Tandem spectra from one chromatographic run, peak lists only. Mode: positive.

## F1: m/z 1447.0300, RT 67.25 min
812.820 -> 0.62
821.845 -> 0.36
840.699 -> 0.50
841.734 -> 0.37
848.923 -> 0.71
854.636 -> 0.60
862.745 -> 0.42
869.521 -> 0.42
870.463 -> 0.46
873.594 -> 0.77
874.544 -> 0.44
1410.970 -> 0.81
1428.609 -> 0.87
1429.516 -> 1.00

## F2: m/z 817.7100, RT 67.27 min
183.985 -> 1.00
185.020 -> 0.19
186.100 -> 0.06
676.723 -> 0.05
799.152 -> 0.06
799.871 -> 0.42

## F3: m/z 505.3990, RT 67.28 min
209.168 -> 0.13
227.242 -> 0.12
237.260 -> 0.06
255.227 -> 0.09
281.307 -> 0.07
283.263 -> 0.07
365.397 -> 0.05
393.465 -> 0.05
417.343 -> 0.05
433.452 -> 0.06
445.459 -> 0.06
469.529 -> 0.08
487.535 -> 1.00
488.680 -> 0.09

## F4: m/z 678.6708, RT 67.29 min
548.686 -> 0.19
621.750 -> 0.06
623.688 -> 0.04
644.869 -> 0.07
660.868 -> 0.16
661.795 -> 0.60
662.840 -> 1.00

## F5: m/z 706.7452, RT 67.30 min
184.102 -> 0.53
369.446 -> 0.06
565.702 -> 0.08
580.516 -> 0.11
646.851 -> 0.08
648.807 -> 0.14
650.846 -> 0.05
660.832 -> 0.06
670.875 -> 0.08
671.870 -> 0.06
674.804 -> 0.05
688.021 -> 0.14
688.885 -> 1.00
689.832 -> 0.40

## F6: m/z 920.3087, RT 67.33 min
149.044 -> 0.33
167.055 -> 0.11
184.073 -> 1.00
221.083 -> 0.59
225.042 -> 0.52
239.094 -> 0.37
281.050 -> 0.18
295.102 -> 0.17
299.061 -> 0.30
355.069 -> 0.08
369.121 -> 0.06

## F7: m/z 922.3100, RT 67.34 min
149.044 -> 0.43
167.055 -> 0.12
184.073 -> 1.00
221.083 -> 0.57
222.084 -> 0.14
223.080 -> 0.10
225.042 -> 0.55
226.042 -> 0.13
227.038 -> 0.10
239.094 -> 0.36
281.050 -> 0.15
295.102 -> 0.13
299.061 -> 0.25
300.061 -> 0.09

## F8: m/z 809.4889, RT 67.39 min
340.011 -> 0.16
417.452 -> 0.46
435.491 -> 1.00
750.734 -> 0.04
792.346 -> 0.29

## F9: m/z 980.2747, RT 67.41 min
149.044 -> 1.00
167.055 -> 0.31
221.084 -> 0.63
225.042 -> 0.66
239.094 -> 0.36
281.050 -> 0.47
285.009 -> 0.47
299.061 -> 0.81
300.061 -> 0.30
341.017 -> 0.31
344.975 -> 0.25
355.069 -> 0.25
359.027 -> 0.63
360.028 -> 0.34

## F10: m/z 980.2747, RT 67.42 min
149.044 -> 0.75
167.055 -> 0.22
221.084 -> 0.76
225.042 -> 0.58
239.094 -> 0.46
281.050 -> 0.60
285.009 -> 0.34
299.061 -> 1.00
341.017 -> 0.51
344.975 -> 0.21
355.069 -> 0.91
359.028 -> 0.98
415.035 -> 0.43
429.087 -> 0.25

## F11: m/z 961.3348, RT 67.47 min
901.032 -> 0.11
901.931 -> 0.09
925.290 -> 0.08
925.998 -> 0.30
926.921 -> 0.18
943.019 -> 0.30
943.983 -> 1.00
944.947 -> 0.44

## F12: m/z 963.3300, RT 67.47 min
369.357 -> 0.06
524.762 -> 0.09
707.775 -> 0.07
781.019 -> 0.06
902.953 -> 0.16
904.026 -> 0.10
904.888 -> 0.30
908.234 -> 0.06
926.323 -> 0.07
927.906 -> 0.34
929.018 -> 0.14
945.004 -> 0.36
945.967 -> 1.00
946.979 -> 0.31

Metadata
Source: Homo sapiens
Acquired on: LTQ Orbitrap Velos
Time: 24 h
Material: primary lung fibroblasts
Treatment: icMERS-CoV infection
Method: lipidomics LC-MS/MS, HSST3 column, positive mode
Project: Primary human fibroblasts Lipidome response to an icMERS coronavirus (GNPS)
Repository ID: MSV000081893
